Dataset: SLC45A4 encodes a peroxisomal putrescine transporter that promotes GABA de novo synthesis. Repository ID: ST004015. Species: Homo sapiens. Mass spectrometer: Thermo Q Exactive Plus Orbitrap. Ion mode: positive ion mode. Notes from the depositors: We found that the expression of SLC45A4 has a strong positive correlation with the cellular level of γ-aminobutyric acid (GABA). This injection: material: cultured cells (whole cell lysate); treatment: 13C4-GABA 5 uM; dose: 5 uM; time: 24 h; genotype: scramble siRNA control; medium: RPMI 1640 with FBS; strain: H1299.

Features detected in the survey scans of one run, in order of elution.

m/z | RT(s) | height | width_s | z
178.122 | 769 | 3.8e4 | 228 | -
376.922 | 770 | 6.2e4 | 58 | -
480.908 | 771 | 3.3e4 | 56 | -
398.904 | 772 | 5.5e4 | 55 | -
297.990 | 773 | 5.5e4 | 38 | -
240.916 | 774 | 5.8e4 | 203 | -
158.996 | 774 | 7.6e4 | 47 | -
158.165 | 776 | 9.9e4 | 387 | -
316.910 | 776 | 3.6e4 | 105 | -
166.667 | 776 | 3.9e4 | 40 | -
442.878 | 777 | 3.3e4 | 159 | -
112.112 | 777 | 8.4e4 | 73 | -
203.223 | 778 | 1.0e5 | 49 | -
206.027 | 778 | 5.7e4 | 57 | -
223.008 | 779 | 4.8e4 | 72 | -
260.044 | 779 | 4.6e4 | 36 | -
420.970 | 779 | 8.0e4 | 51 | -
322.918 | 780 | 1.2e5 | 242 | -
338.967 | 780 | 1.2e5 | 45 | -
189.159 | 781 | 5.8e4 | 22 | -
218.934 | 781 | 1.2e5 | 237 | -
246.181 | 781 | 6.3e4 | 9 | -
502.973 | 781 | 3.4e4 | 37 | -
523.997 | 784 | 6.4e4 | 33 | -
147.162 | 785 | 4.1e4 | 50 | -
281.942 | 785 | 4.1e4 | 221 | -
89.108 | 787 | 8.9e4 | 217 | -
300.937 | 787 | 2.6e5 | 286 | -
85.042 | 788 | 3.3e4 | 24 | -
112.095 | 791 | 3.6e4 | 88 | -
257.932 | 792 | 6.2e4 | 12 | -
112.051 | 793 | 7.7e4 | 89 | -
262.888 | 794 | 3.6e4 | 19 | -
259.951 | 797 | 3.4e4 | 32 | -
262.897 | 801 | 1.3e5 | 26 | -
142.938 | 801 | 2.2e5 | 31 | -
382.855 | 801 | 4.5e4 | 50 | -
161.128 | 802 | 1.2e5 | 12 | -
144.102 | 803 | 3.7e4 | 72 | -
382.865 | 808 | 6.9e4 | 62 | -
360.883 | 809 | 3.4e4 | 49 | -
300.891 | 809 | 7.8e4 | 73 | -
284.888 | 819 | 1.1e5 | 125 | -
85.042 | 820 | 3.5e4 | 10 | -
144.982 | 825 | 1.7e5 | 89 | -
389.214 | 825 | 3.4e4 | 169 | -
340.883 | 829 | 5.6e4 | 115 | -
180.904 | 842 | 7.3e4 | 317 | -
185.128 | 847 | 5.5e4 | 26 | -
369.249 | 848 | 8.3e4 | 26 | -
243.157 | 871 | 5.0e4 | 18 | -
107.967 | 904 | 5.2e4 | 111 | -
368.945 | 909 | 4.4e4 | 71 | -
157.083 | 911 | 3.7e4 | 264 | -
261.109 | 912 | 1.1e5 | 347 | -
186.912 | 913 | 1.7e5 | 318 | -
204.922 | 917 | 5.0e4 | 294 | -
384.976 | 917 | 3.4e4 | 69 | -
85.042 | 917 | 3.3e4 | 13 | -
318.900 | 917 | 4.0e4 | 40 | -
233.078 | 917 | 3.8e4 | 213 | -
344.900 | 918 | 5.1e4 | 150 | -
302.973 | 920 | 1.8e5 | 110 | -
316.920 | 920 | 3.3e4 | 41 | -
248.912 | 925 | 3.5e4 | 294 | -
173.078 | 925 | 3.4e4 | 49 | -
286.942 | 926 | 7.6e4 | 94 | -
502.973 | 929 | 4.4e4 | 36 | -
344.984 | 930 | 2.5e5 | 94 | 1
426.987 | 930 | 1.5e5 | 59 | -
404.922 | 931 | 7.0e4 | 144 | -
263.984 | 931 | 5.8e4 | 111 | -
618.072 | 934 | 6.0e4 | 10 | -
706.081 | 934 | 4.0e4 | 8 | -
618.323 | 934 | 3.6e4 | 6 | -
618.198 | 934 | 5.6e4 | 9 | -
706.224 | 935 | 4.4e4 | 8 | -
617.947 | 935 | 6.9e4 | 9 | -
198.989 | 936 | 1.1e5 | 111 | -
382.939 | 936 | 6.8e4 | 240 | -
617.822 | 936 | 6.2e4 | 6 | -
247.003 | 937 | 1.2e5 | 112 | -
420.970 | 937 | 8.6e4 | 89 | -
85.042 | 937 | 3.5e4 | 10 | -
297.990 | 937 | 3.2e4 | 35 | -
158.996 | 939 | 6.8e4 | 28 | -
278.955 | 939 | 6.4e4 | 119 | -
184.045 | 939 | 9.1e4 | 24 | -
260.044 | 939 | 5.3e4 | 19 | -
147.162 | 939 | 4.9e4 | 23 | -
117.114 | 939 | 3.6e4 | 72 | -
147.168 | 940 | 2.9e5 | 30 | -
203.223 | 940 | 1.0e5 | 24 | -
225.072 | 940 | 5.5e4 | 23 | -
129.139 | 941 | 1.7e5 | 27 | -
90.092 | 941 | 1.2e5 | 632 | -
322.909 | 942 | 5.7e4 | 19 | -
177.007 | 943 | 4.7e4 | 23 | -
259.951 | 943 | 4.1e4 | 20 | -
281.933 | 943 | 3.3e4 | 21 | -
139.050 | 945 | 8.7e4 | 341 | -
284.879 | 946 | 5.2e4 | 100 | -
478.323 | 946 | 4.8e4 | 27 | -
234.169 | 946 | 6.5e4 | 149 | -
128.071 | 946 | 4.0e4 | 153 | -
193.129 | 948 | 1.0e5 | 12 | -
252.144 | 948 | 5.5e4 | 162 | -
166.107 | 948 | 4.2e4 | 182 | -
184.073 | 949 | 1.2e5 | 11 | -
206.138 | 949 | 8.2e4 | 166 | -
85.042 | 950 | 4.4e4 | 12 | -
246.933 | 950 | 8.4e4 | 290 | -
134.081 | 951 | 9.0e4 | 167 | -
239.665 | 951 | 6.1e4 | 63 | 2
156.077 | 952 | 1.3e5 | 63 | -
240.924 | 952 | 8.0e4 | 33 | -
85.042 | 952 | 3.9e4 | 3 | -
175.119 | 953 | 1.5e5 | 96 | -
143.081 | 954 | 4.0e4 | 710 | -
382.866 | 954 | 4.5e4 | 29 | -
310.912 | 955 | 3.4e4 | 298 | -
422.289 | 956 | 4.4e4 | 173 | -
85.042 | 956 | 3.9e4 | 4 | -
300.891 | 957 | 7.8e4 | 39 | -
205.068 | 958 | 4.8e4 | 128 | -
340.883 | 959 | 6.1e4 | 69 | -
85.042 | 960 | 4.2e4 | 4 | -
185.117 | 961 | 3.4e4 | 179 | -
306.870 | 962 | 4.6e4 | 51 | -
242.907 | 963 | 9.5e4 | 142 | -
272.200 | 963 | 8.0e4 | 309 | -
85.042 | 964 | 4.1e4 | 4 | -
85.042 | 965 | 4.1e4 | 4 | -
353.229 | 968 | 3.4e4 | 128 | -
220.925 | 968 | 1.9e5 | 111 | -
779.608 | 970 | 4.8e4 | 10 | -
85.042 | 970 | 4.0e4 | 6 | -
779.425 | 970 | 4.0e4 | 8 | -
714.474 | 971 | 4.5e4 | 7 | 2
857.467 | 971 | 4.1e4 | 8 | -
857.368 | 971 | 3.6e4 | 8 | -
714.558 | 971 | 5.6e4 | 6 | 3
714.724 | 972 | 6.5e4 | 8 | -
714.808 | 972 | 5.5e4 | 8 | -
779.699 | 972 | 3.9e4 | 4 | -
779.516 | 972 | 4.5e4 | 8 | -
714.641 | 973 | 5.1e4 | 8 | -
85.042 | 982 | 4.2e4 | 4 | -
85.042 | 988 | 4.0e4 | 3 | -
350.217 | 992 | 5.6e4 | 112 | -
146.081 | 993 | 6.1e4 | 189 | -
85.042 | 993 | 4.2e4 | 5 | -
85.042 | 995 | 4.2e4 | 3 | -
85.042 | 997 | 3.9e4 | 4 | -
280.175 | 1001 | 5.0e4 | 140 | -
85.042 | 1002 | 4.0e4 | 4 | -
85.042 | 1005 | 4.0e4 | 3 | -
85.042 | 1011 | 4.2e4 | 3 | -
189.073 | 1015 | 8.8e4 | 140 | -
85.042 | 1019 | 4.4e4 | 2 | -
150.112 | 1024 | 7.3e4 | 644 | -
85.042 | 1024 | 3.9e4 | 4 | -
85.042 | 1027 | 4.0e4 | 2 | -
330.263 | 1027 | 6.5e4 | 176 | -
343.144 | 1029 | 5.1e4 | 21 | -
85.042 | 1030 | 4.0e4 | 3 | -
85.042 | 1033 | 3.9e4 | 4 | -
85.042 | 1035 | 4.2e4 | 4 | -
305.159 | 1035 | 3.6e4 | 151 | -
85.042 | 1039 | 3.7e4 | 3 | -
184.133 | 1040 | 3.3e4 | 747 | -
85.042 | 1042 | 3.8e4 | 3 | -
124.097 | 1043 | 3.2e4 | 147 | -
85.042 | 1046 | 3.6e4 | 2 | -
85.042 | 1047 | 4.0e4 | 2 | -
246.923 | 1049 | 6.9e4 | 112 | -
257.099 | 1053 | 3.9e4 | 157 | -
164.920 | 1054 | 2.0e5 | 204 | -
85.042 | 1054 | 4.0e4 | 7 | -
204.913 | 1057 | 3.5e4 | 90 | -
85.042 | 1058 | 3.9e4 | 4 | -
144.063 | 1059 | 3.7e4 | 98 | -
301.140 | 1062 | 3.9e4 | 151 | -
85.042 | 1063 | 4.1e4 | 13 | -
186.995 | 1064 | 2.8e5 | 199 | -
368.945 | 1067 | 3.6e4 | 97 | -
327.007 | 1070 | 1.5e5 | 143 | -
324.216 | 1070 | 1.1e5 | 153 | 1
152.128 | 1070 | 7.6e4 | 149 | -
287.220 | 1070 | 6.4e4 | 171 | -
372.065 | 1070 | 4.2e4 | 28 | -
270.894 | 1070 | 3.4e4 | 95 | -
329.005 | 1071 | 1.7e5 | 155 | 1
304.248 | 1071 | 1.3e5 | 151 | -
374.062 | 1072 | 4.2e4 | 28 | -
268.914 | 1072 | 8.0e4 | 262 | -
186.149 | 1072 | 3.4e4 | 246 | -
256.154 | 1072 | 9.1e4 | 277 | -
199.169 | 1072 | 7.0e4 | 157 | -
436.341 | 1073 | 1.4e5 | 19 | 1
247.226 | 1073 | 1.1e5 | 47 | 1
396.394 | 1073 | 5.8e4 | 14 | -
292.959 | 1074 | 4.8e4 | 68 | -
413.265 | 1074 | 4.8e4 | 18 | -
284.185 | 1074 | 2.4e5 | 103 | 1
226.904 | 1074 | 9.5e4 | 169 | -
304.284 | 1074 | 3.8e4 | 29 | -
266.897 | 1074 | 3.3e4 | 59 | -
211.096 | 1074 | 1.0e5 | 155 | -
292.284 | 1074 | 5.7e4 | 118 | -
332.951 | 1074 | 3.3e4 | 64 | -
338.341 | 1075 | 2.0e5 | 13 | 1
464.373 | 1075 | 5.0e4 | 11 | -
264.253 | 1076 | 1.3e5 | 147 | -
210.956 | 1076 | 1.3e5 | 102 | -
238.180 | 1076 | 3.2e4 | 189 | -
447.346 | 1077 | 4.1e4 | 12 | -
230.247 | 1079 | 2.6e5 | 18 | 1
226.987 | 1080 | 1.7e5 | 101 | -
182.117 | 1080 | 9.2e4 | 251 | -
237.196 | 1080 | 6.6e4 | 30 | -
85.042 | 1080 | 3.3e4 | 19 | -
172.133 | 1082 | 4.8e4 | 324 | -
154.122 | 1085 | 3.6e4 | 185 | -
156.138 | 1086 | 1.3e5 | 59 | -
294.938 | 1086 | 4.2e4 | 73 | -
122.096 | 1086 | 7.0e4 | 47 | -
162.091 | 1087 | 4.8e4 | 36 | -
181.133 | 1087 | 4.2e4 | 256 | -
326.377 | 1087 | 4.0e4 | 18 | -
332.330 | 1088 | 4.4e4 | 14 | -
684.201 | 1089 | 5.2e4 | 17 | 1
304.299 | 1090 | 7.2e4 | 13 | -
758.220 | 1092 | 5.8e4 | 18 | 1
250.949 | 1093 | 2.1e5 | 79 | -
760.218 | 1093 | 3.6e4 | 16 | -
316.920 | 1093 | 9.3e4 | 75 | -
244.263 | 1093 | 5.3e4 | 19 | -
380.900 | 1094 | 6.6e4 | 92 | -
284.330 | 1094 | 3.8e4 | 17 | -
358.918 | 1094 | 3.8e4 | 90 | -
312.362 | 1095 | 5.0e4 | 26 | -
698.253 | 1095 | 3.6e4 | 20 | -
214.253 | 1102 | 3.7e4 | 21 | -
274.910 | 1104 | 1.6e5 | 208 | -
402.882 | 1105 | 4.4e4 | 75 | -
292.876 | 1107 | 3.7e4 | 92 | -
98.097 | 1107 | 3.4e4 | 57 | -
526.882 | 1107 | 3.4e4 | 75 | -
156.149 | 1109 | 4.4e4 | 41 | -
202.180 | 1110 | 1.5e5 | 128 | -
113.107 | 1118 | 2.8e5 | 57 | -
112.095 | 1119 | 4.7e4 | 50 | -
139.123 | 1120 | 1.4e5 | 52 | -
432.387 | 1120 | 4.2e4 | 53 | -
323.189 | 1120 | 3.5e4 | 90 | -
75.100 | 1121 | 4.6e4 | 98 | -
157.133 | 1123 | 9.4e4 | 49 | -
388.211 | 1124 | 2.1e5 | 113 | 1
408.285 | 1124 | 3.8e4 | 63 | -
144.982 | 1125 | 2.1e5 | 161 | -
273.253 | 1126 | 4.1e4 | 75 | -
149.013 | 1127 | 5.5e4 | 75 | -
407.282 | 1127 | 2.3e5 | 79 | -
158.190 | 1128 | 5.6e4 | 45 | -
416.373 | 1129 | 8.5e4 | 101 | -
431.383 | 1131 | 1.4e5 | 78 | -
262.164 | 1133 | 4.7e4 | 120 | -
322.185 | 1134 | 2.1e5 | 103 | -
329.243 | 1137 | 3.8e4 | 93 | -
146.980 | 1141 | 1.0e5 | 144 | -
238.201 | 1141 | 1.9e5 | 128 | -
214.983 | 1143 | 3.7e4 | 161 | -
336.310 | 1145 | 5.6e4 | 130 | -
229.198 | 1147 | 3.8e4 | 129 | -
358.200 | 1147 | 3.7e4 | 174 | -
208.934 | 1147 | 5.4e4 | 132 | -
193.002 | 1148 | 5.3e4 | 149 | -
296.242 | 1149 | 5.6e4 | 159 | -
196.154 | 1150 | 1.7e5 | 131 | -
288.289 | 1155 | 1.5e5 | 201 | -
230.916 | 1155 | 5.3e4 | 151 | -
138.091 | 1157 | 3.8e4 | 232 | -
124.076 | 1159 | 5.8e4 | 199 | -
244.190 | 1161 | 1.0e5 | 184 | -
144.174 | 1165 | 1.1e5 | 104 | -
182.190 | 1165 | 4.1e4 | 44 | -
131.162 | 1166 | 7.2e4 | 53 | -
162.907 | 1167 | 2.1e5 | 130 | -
184.889 | 1168 | 1.5e5 | 133 | -
219.174 | 1168 | 1.0e5 | 148 | -
333.152 | 1169 | 5.4e4 | 205 | -
110.060 | 1174 | 3.8e4 | 161 | -
240.180 | 1179 | 1.3e5 | 198 | -
224.881 | 1184 | 8.5e4 | 137 | -
290.852 | 1185 | 4.3e4 | 126 | -
203.933 | 1190 | 3.3e4 | 136 | -
116.107 | 1231 | 1.6e5 | 208 | -
269.866 | 1232 | 5.8e4 | 114 | -
103.131 | 1233 | 4.3e4 | 53 | -
247.884 | 1234 | 8.8e4 | 126 | -
116.143 | 1243 | 4.5e4 | 39 | -
205.918 | 1253 | 3.4e4 | 177 | -
133.076 | 1258 | 6.7e4 | 37 | -
338.900 | 1261 | 3.4e4 | 173 | -
101.116 | 1267 | 3.7e4 | 57 | -
128.143 | 1291 | 5.9e4 | 23 | -
73.077 | 1293 | 9.9e4 | 22 | -
217.106 | 1302 | 1.1e5 | 3 | -
